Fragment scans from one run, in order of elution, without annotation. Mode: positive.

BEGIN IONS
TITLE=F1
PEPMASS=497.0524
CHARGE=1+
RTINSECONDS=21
316.9853 100
334.9956 94
244.9629 20
214.9614 15
274.9738 15
170.9966 11
189.0069 8
196.9530 8
256.9639 8
237.0284 7
298.9747 6
158.9963 6
238.9533 5
219.0174 5
END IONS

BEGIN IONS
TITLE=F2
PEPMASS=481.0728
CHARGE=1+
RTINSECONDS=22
301.0074 100
319.0181 49
258.9969 13
240.9859 9
282.9978 9
228.9848 8
198.9858 8
173.0292 6
185.0295 6
221.0507 4
203.0401 3
155.0189 3
198.9721 3
210.9746 3
END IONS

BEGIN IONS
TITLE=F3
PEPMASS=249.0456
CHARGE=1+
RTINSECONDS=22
147.0137 100
129.0032 58
189.0243 43
249.0452 41
143.0189 40
173.0294 39
155.0188 36
159.0139 26
161.0296 25
119.0189 19
177.0243 17
171.0136 17
131.0191 11
221.0506 9
END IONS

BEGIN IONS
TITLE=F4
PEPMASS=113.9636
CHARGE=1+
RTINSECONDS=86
90.9477 100
113.9636 37
108.9583 21
91.0573 2
END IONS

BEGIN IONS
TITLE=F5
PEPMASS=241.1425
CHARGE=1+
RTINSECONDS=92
241.1405 100
223.0944 18
95.0489 16
181.0858 10
195.1015 9
99.0440 8
135.0803 8
183.1007 8
123.0804 7
131.0858 6
97.0288 6
95.0859 6
223.1312 6
106.0131 6
END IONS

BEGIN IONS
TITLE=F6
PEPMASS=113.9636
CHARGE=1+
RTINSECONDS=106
90.9477 100
113.9637 36
108.9582 21
91.0573 2
END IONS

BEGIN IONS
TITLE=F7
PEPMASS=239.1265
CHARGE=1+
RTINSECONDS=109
239.1254 100
221.1167 10
193.0848 8
181.0860 6
179.0702 6
221.0806 5
135.0805 5
121.0643 5
137.0593 5
179.1061 5
163.0751 5
125.0602 4
95.0490 4
123.0809 4
END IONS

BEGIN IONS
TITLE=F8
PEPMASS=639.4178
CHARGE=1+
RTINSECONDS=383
639.4129 100
95.0856 18
81.0701 14
107.0857 10
109.1011 9
105.0699 8
137.1321 8
125.0966 8
147.1171 7
121.1013 7
119.0855 7
145.1015 7
187.1122 7
133.1017 7
END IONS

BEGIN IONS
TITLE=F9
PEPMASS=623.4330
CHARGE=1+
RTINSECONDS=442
623.4360 100
95.0854 14
81.0699 14
93.0698 11
605.4178 10
109.1010 9
189.1646 8
133.1006 8
83.0856 8
402.2703 8
105.0695 7
552.7327 7
274.3009 7
76.9853 6
END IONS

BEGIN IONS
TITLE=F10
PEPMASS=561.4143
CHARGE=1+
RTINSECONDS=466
561.4153 100
233.1143 45
263.1616 25
351.2869 13
END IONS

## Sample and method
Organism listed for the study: Homo sapiens
MS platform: Q Exactive
Study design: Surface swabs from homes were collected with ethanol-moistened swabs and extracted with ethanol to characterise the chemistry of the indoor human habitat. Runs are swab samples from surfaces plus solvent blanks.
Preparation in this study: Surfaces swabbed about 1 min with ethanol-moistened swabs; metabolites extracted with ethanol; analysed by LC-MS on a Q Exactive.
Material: surface swab
Extract: ethanol
Setting: house
Study: Homechem LCMS data
